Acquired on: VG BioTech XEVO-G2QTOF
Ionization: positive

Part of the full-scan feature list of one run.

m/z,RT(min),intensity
156.989,10.07,1.8e2
132.531,10.07,1.6e2
188.960,10.07,1.6e2
659.232,10.08,3.8e2
491.370,10.08,2.8e2
140.994,10.08,2.8e2
591.264,10.08,2.9e2
674.212,10.08,2.4e2
147.078,10.08,2.3e2
110.019,10.08,2.1e2
224.165,10.08,1.8e2
143.959,10.08,1.6e2
160.985,10.08,1.4e2
153.127,10.08,1.3e2
176.093,10.09,2.9e2
147.075,10.09,2.7e2
256.915,10.09,1.3e2
637.261,10.09,2.6e2
523.353,10.09,1.7e2
130.049,10.09,5.5e2
94.044,10.09,2.0e2
150.024,10.09,1.3e2
99.513,10.09,1.3e2
90.505,10.10,6.4e2
223.988,10.10,3.5e2
522.346,10.10,2.9e2
114.016,10.10,1.5e2
106.086,10.10,1.3e2
160.095,10.11,1.6e2
284.915,10.11,1.5e2
141.983,10.11,2.8e2
188.956,10.11,2.0e2
142.994,10.11,1.7e2
131.533,10.12,2.9e2
279.238,10.12,1.5e2
149.931,10.12,2.0e2
171.145,10.12,1.3e2
945.366,10.13,2.2e2
317.117,10.13,1.9e2
284.912,10.13,1.5e2
205.085,10.14,3.3e2
532.327,10.14,1.8e2
190.957,10.14,1.7e2
156.988,10.14,1.9e2
195.993,10.14,1.7e2
160.983,10.14,1.7e2
255.231,10.14,1.7e2
638.268,10.14,1.5e2
703.240,10.15,2.1e2
169.087,10.15,3.1e2
281.252,10.15,1.4e2
149.025,10.15,4.6e2
163.039,10.15,2.8e2
279.154,10.15,1.7e2
297.244,10.15,1.3e2
639.279,10.16,3.9e2
186.985,10.16,3.6e2
705.222,10.16,2.3e2
720.220,10.16,1.9e2
704.247,10.16,1.6e2
188.955,10.16,1.5e2
722.229,10.16,1.4e2
703.225,10.16,5.7e2
283.262,10.16,4.5e2
142.126,10.16,2.3e2
547.352,10.16,1.4e2
140.995,10.17,2.8e2
176.088,10.17,1.8e2
733.227,10.17,1.6e2
689.245,10.17,1.4e2
719.222,10.17,3.0e2
156.992,10.17,2.8e2
85.076,10.17,2.4e2
94.047,10.17,2.2e2
284.267,10.17,1.8e2
733.241,10.17,1.4e2
283.269,10.17,2.2e2
256.916,10.17,1.5e2
737.226,10.17,1.5e2
735.223,10.18,1.4e2
284.912,10.18,1.8e2
532.336,10.19,1.6e2
223.992,10.19,3.4e2
683.273,10.19,2.6e2
110.021,10.19,2.3e2
227.202,10.19,1.6e2
90.509,10.19,4.2e2
704.218,10.19,1.8e2
113.016,10.23,5.3e2
94.044,10.23,3.4e2
102.033,10.23,1.6e2
153.133,10.23,1.4e2
91.008,10.23,1.4e2
148.061,10.23,2.9e2
284.910,10.23,1.9e2
140.991,10.23,1.7e2
381.082,10.23,1.6e2
532.326,10.23,1.5e2
128.107,10.24,2.6e2
91.503,10.24,2.4e2
102.129,10.24,1.9e2
101.069,10.24,1.4e2
140.999,10.24,1.3e2
163.044,10.24,2.3e2
153.128,10.24,1.7e2
297.244,10.24,1.5e2
130.052,10.24,4.1e2
279.228,10.24,1.8e2
554.447,10.24,1.4e2
945.378,10.25,1.4e2
944.387,10.26,2.2e2
149.025,10.26,1.6e2
138.053,10.26,1.5e2
148.062,10.26,2.8e2
141.987,10.26,1.7e2
174.956,10.27,1.6e2
135.079,10.27,1.4e2
140.995,10.27,3.2e2
284.913,10.27,2.3e2
283.256,10.28,2.5e2
182.961,10.28,1.9e2
142.123,10.28,3.6e2
142.989,10.28,1.3e2
188.958,10.28,2.9e2
121.065,10.28,2.1e2
110.021,10.28,1.9e2
701.282,10.29,2.6e2
321.224,10.29,1.4e2
128.104,10.29,2.0e2
171.150,10.29,1.4e2
190.956,10.30,2.5e2
700.258,10.30,1.9e2
99.512,10.30,1.8e2
758.577,10.30,1.9e2
591.247,10.30,1.5e2
408.264,10.30,1.4e2
283.265,10.31,7.4e2
169.086,10.31,3.6e2
176.090,10.31,2.7e2
116.069,10.31,2.1e2
160.096,10.32,2.4e2
149.021,10.32,1.6e2
132.529,10.32,1.3e2
176.092,10.32,2.1e2
147.928,10.32,1.4e2
91.505,10.33,2.5e2
667.265,10.33,2.0e2
160.983,10.33,1.5e2
700.271,10.33,1.5e2
223.988,10.33,3.7e2
94.045,10.33,2.1e2
409.277,10.33,1.6e2
163.042,10.34,1.8e2
182.962,10.34,2.0e2
156.987,10.34,1.5e2
163.036,10.34,2.3e2
102.128,10.34,2.1e2
165.983,10.35,1.4e2
91.502,10.35,2.4e2
667.274,10.35,1.6e2
147.075,10.36,3.4e2
101.070,10.36,1.9e2
148.057,10.36,1.5e2
188.953,10.36,1.4e2
106.085,10.36,1.3e2
188.959,10.36,2.3e2
149.931,10.36,1.6e2
622.251,10.37,1.6e2
171.150,10.37,1.4e2
142.123,10.37,2.9e2
186.983,10.38,3.9e2
491.372,10.38,2.8e2
509.376,10.38,1.9e2
623.245,10.38,5.0e2
509.392,10.38,1.5e2
622.238,10.38,1.5e2
624.238,10.38,1.3e2
623.258,10.41,5.7e2
135.079,10.41,1.8e2
591.261,10.41,5.1e2
710.313,10.41,3.0e2
205.197,10.41,1.9e2
592.266,10.41,3.2e2
94.046,10.41,2.3e2
256.915,10.41,1.4e2
640.296,10.42,1.4e2
284.917,10.42,1.4e2
758.576,10.42,2.5e2
142.991,10.42,1.9e2
255.239,10.42,1.5e2
132.531,10.42,1.4e2
120.063,10.42,1.4e2
710.331,10.43,2.6e2
637.277,10.43,2.6e2
491.375,10.43,2.3e2
228.234,10.43,1.7e2
158.961,10.43,1.6e2
190.959,10.43,2.4e2
281.245,10.43,2.1e2
120.066,10.43,1.5e2
140.995,10.44,2.1e2
163.039,10.44,3.8e2
267.268,10.44,3.0e2
91.505,10.45,2.6e2
710.321,10.45,1.7e2
465.180,10.45,1.5e2
173.132,10.45,4.1e2
623.268,10.45,3.1e2
149.930,10.45,2.0e2
255.234,10.45,1.5e2
186.982,10.46,5.1e2
91.502,10.46,2.6e2
182.961,10.46,2.4e2
532.334,10.46,2.1e2
624.263,10.46,1.9e2
223.991,10.47,4.4e2
147.931,10.47,1.9e2
439.187,10.47,1.5e2
116.073,10.47,1.4e2
284.262,10.47,1.4e2
283.265,10.47,5.8e2
156.990,10.47,1.7e2
301.220,10.47,3.7e2
131.533,10.47,3.1e2
758.568,10.47,2.4e2
188.957,10.47,2.1e2
110.019,10.47,1.6e2
283.259,10.48,4.6e2
301.214,10.48,4.2e2
85.076,10.48,2.3e2
353.267,10.48,1.9e2
281.249,10.48,1.8e2
255.206,10.48,2.6e2
255.219,10.48,2.4e2
623.278,10.48,1.3e2
255.212,10.49,4.2e2
169.086,10.49,3.8e2
284.908,10.49,2.1e2
639.236,10.49,1.4e2
639.286,10.49,3.6e2
267.269,10.49,2.4e2
173.132,10.49,3.2e2
504.292,10.49,1.5e2
195.993,10.50,1.4e2
111.521,10.50,6.5e2
639.249,10.50,4.6e2
182.963,10.50,2.1e2
255.234,10.51,2.2e2
283.263,10.51,6.8e2
532.324,10.51,3.1e2
133.060,10.51,1.4e2
284.272,10.51,2.0e2
141.983,10.52,2.8e2
640.251,10.52,1.8e2
256.917,10.52,1.5e2
139.988,10.52,6.2e2
132.531,10.52,1.9e2
284.912,10.53,2.6e2
639.259,10.53,3.5e2
163.037,10.53,3.5e2
148.060,10.53,2.3e2
255.230,10.53,1.9e2
156.987,10.53,1.7e2
518.308,10.53,1.3e2
205.196,10.54,2.4e2
313.268,10.54,1.6e2
265.254,10.54,1.6e2
279.231,10.55,2.0e2
579.284,10.55,2.3e2
140.995,10.55,2.0e2
190.953,10.55,1.7e2
110.019,10.55,1.5e2
267.266,10.55,1.5e2
469.257,10.55,1.3e2
163.042,10.55,1.6e2
171.145,10.55,1.6e2
353.266,10.55,1.4e2
223.988,10.58,5.2e2
515.364,10.58,3.3e2
101.072,10.58,2.1e2
596.314,10.58,1.4e2
449.326,10.59,7.2e2
484.367,10.59,4.9e2
515.374,10.59,4.5e2
524.428,10.59,3.6e2
531.345,10.60,8.1e2
489.319,10.60,2.2e2
148.063,10.60,2.1e2
275.158,10.60,2.0e2
156.993,10.60,1.8e2
512.395,10.61,7.3e2
506.300,10.61,1.8e2
458.372,10.61,4.2e2
505.289,10.61,3.0e2
667.267,10.62,2.4e2
511.421,10.62,2.3e2
141.985,10.62,2.0e2
625.254,10.62,1.6e2
533.335,10.63,2.1e2
199.168,10.63,1.5e2
531.357,10.63,3.4e2
622.245,10.63,2.1e2
111.116,10.63,1.6e2
513.393,10.63,1.6e2
622.232,10.64,1.8e2
623.246,10.64,8.3e2
457.376,10.65,2.7e2
128.107,10.65,2.0e2
121.066,10.65,1.5e2
186.980,10.66,4.3e2
267.267,10.66,2.4e2
176.092,10.66,1.6e2
457.367,10.66,2.4e2
85.076,10.66,1.9e2
284.903,10.66,1.6e2
110.022,10.66,1.3e2
623.253,10.67,6.2e2
255.235,10.67,2.1e2
112.519,10.67,4.8e2
190.957,10.67,1.8e2
223.991,10.67,3.5e2
91.502,10.68,2.3e2
758.579,10.68,2.2e2
160.983,10.68,1.8e2
281.245,10.68,1.7e2
267.272,10.69,2.4e2
635.245,10.69,1.3e2
169.086,10.69,2.6e2
668.285,10.69,1.8e2
156.989,10.69,1.7e2
113.016,10.69,4.8e2
130.050,10.69,2.7e2
148.060,10.69,1.6e2
284.905,10.70,1.5e2
147.076,10.70,1.4e2
142.124,10.70,2.5e2
255.228,10.71,1.6e2
135.080,10.71,2.4e2
99.511,10.71,1.6e2
91.500,10.71,1.4e2
284.911,10.71,3.5e2
171.149,10.71,2.1e2
186.982,10.74,2.9e2
182.963,10.74,2.4e2
132.531,10.74,1.8e2
90.506,10.74,7.5e2
140.995,10.74,2.4e2
758.556,10.74,1.9e2
507.268,10.74,1.4e2
190.956,10.75,1.9e2
354.415,10.75,1.7e2
174.955,10.75,1.4e2
281.250,10.75,1.4e2
91.504,10.76,2.8e2
335.258,10.76,5.1e2
254.155,10.76,1.5e2
121.064,10.76,1.6e2
149.025,10.76,1.4e2
141.984,10.77,2.1e2
283.260,10.77,4.3e2
128.110,10.77,2.5e2
190.960,10.77,1.8e2
116.070,10.77,1.6e2
90.511,10.78,1.9e2
335.262,10.80,3.1e2
636.247,10.80,1.9e2
1214.516,10.81,5.6e2
610.258,10.81,2.9e2
533.353,10.81,1.6e2
1214.493,10.81,4.9e2
655.280,10.81,3.7e2
638.261,10.83,2.8e2
636.261,10.83,5.4e2
1213.477,10.83,2.7e2
265.249,10.83,1.5e2
489.320,10.83,1.4e2
667.261,10.83,1.4e2
102.129,10.84,1.7e2
223.989,10.85,2.5e2
227.203,10.85,2.5e2
445.292,10.85,2.1e2
171.145,10.85,1.6e2
719.291,10.85,1.5e2
532.326,10.85,1.4e2
715.284,10.86,4.4e2
715.309,10.86,3.6e2
363.308,10.86,2.8e2
759.563,10.86,2.2e2
782.582,10.86,2.0e2
241.217,10.86,1.8e2
492.378,10.89,4.3e2
570.452,10.89,4.0e2
263.240,10.89,3.9e2
547.370,10.89,3.9e2
640.290,10.89,3.7e2
723.469,10.89,2.7e2
780.553,10.89,1.7e2
279.096,10.89,1.6e2
669.281,10.90,8.2e2
609.263,10.90,7.0e2
